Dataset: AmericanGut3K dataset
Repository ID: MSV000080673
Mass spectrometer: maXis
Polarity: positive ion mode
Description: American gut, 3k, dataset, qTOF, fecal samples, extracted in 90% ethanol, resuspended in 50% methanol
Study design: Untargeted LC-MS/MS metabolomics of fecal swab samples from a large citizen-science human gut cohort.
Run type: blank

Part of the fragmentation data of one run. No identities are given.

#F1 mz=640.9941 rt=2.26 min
strong (25-100%): 248.9230; 290.0214; 297.9936; 309.9569; 346.8720; 416.9901; 518.0263; 541.9962; 549.0841; 602.0243; 622.6264; 640.9955
weak (0-25%): 194.9674; 430.9737

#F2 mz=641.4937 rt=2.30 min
strong (25-100%): 184.9750; 248.9139; 344.8996; 355.9625; 455.9942; 466.9905; 490.7793; 518.0018; 534.9528; 582.9867; 596.2045; 599.9569; 602.0223; 618.6018

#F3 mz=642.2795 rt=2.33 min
strong (25-100%): 228.9160; 247.9325; 477.9879; 582.0102; 602.0253
weak (0-25%): 215.1030; 229.0722; 230.9209; 319.8882; 325.2136; 539.0170; 559.9925; 577.9525; 637.9882

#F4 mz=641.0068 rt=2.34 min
strong (25-100%): 602.0245; 641.0054
weak (0-25%): 167.9406; 254.9367; 323.0203; 397.9746; 462.5053; 479.9888; 487.9225; 519.9915; 532.3010; 582.8446; 593.9824; 637.9687

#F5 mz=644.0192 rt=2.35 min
strong (25-100%): 581.9981; 602.0214; 603.0298; 640.9717; 641.0107; 641.5136
weak (0-25%): 248.9813; 270.9059; 286.3348; 302.9268; 403.2618; 521.2606; 542.0272; 617.8332

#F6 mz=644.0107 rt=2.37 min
strong (25-100%): 602.0195; 641.0107; 644.0116
weak (0-25%): 243.9365; 316.9571; 346.9292; 390.0858; 459.4186; 499.9915; 539.9952; 579.0302; 582.0188; 603.0345; 641.5060

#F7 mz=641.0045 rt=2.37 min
strong (25-100%): 289.1504; 320.9937; 602.0235; 641.0026
weak (0-25%): 204.9757; 225.9935; 266.9312; 290.9933; 416.9582; 467.0104; 502.0260; 601.9164; 603.0085; 603.0563

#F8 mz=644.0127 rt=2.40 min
strong (25-100%): 644.0070
weak (0-25%): 167.0679; 206.9740; 327.9687; 362.1115; 452.6841; 460.9701; 521.9909; 601.7957; 602.0208; 618.9783; 641.0130; 641.2392; 641.5093

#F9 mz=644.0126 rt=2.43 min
strong (25-100%): 644.0120
weak (0-25%): 221.0958; 311.9475; 394.9675; 415.9790; 434.5263; 529.5051; 535.8535; 541.0087; 565.1641; 582.0146; 602.0203; 641.0112; 641.5123

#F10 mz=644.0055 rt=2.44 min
strong (25-100%): 602.0189; 641.0052
weak (0-25%): 204.9743; 215.0574; 271.0032; 292.9866; 315.0925; 393.9665; 412.9675; 495.9574; 499.9990; 512.1839; 603.0151; 640.3681

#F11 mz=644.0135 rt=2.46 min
strong (25-100%): 644.0093
weak (0-25%): 265.9322; 286.9380; 331.9436; 334.9171; 400.9521; 498.0025; 602.0262; 603.0251; 603.1526; 620.9993; 640.9925; 641.0405; 641.4977

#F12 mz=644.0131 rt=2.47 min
strong (25-100%): 644.0119
weak (0-25%): 259.0494; 270.9352; 325.0300; 402.9363; 462.0656; 465.8499; 474.8897; 602.0107; 603.0250; 629.8466; 641.0052; 641.5067; 642.0040
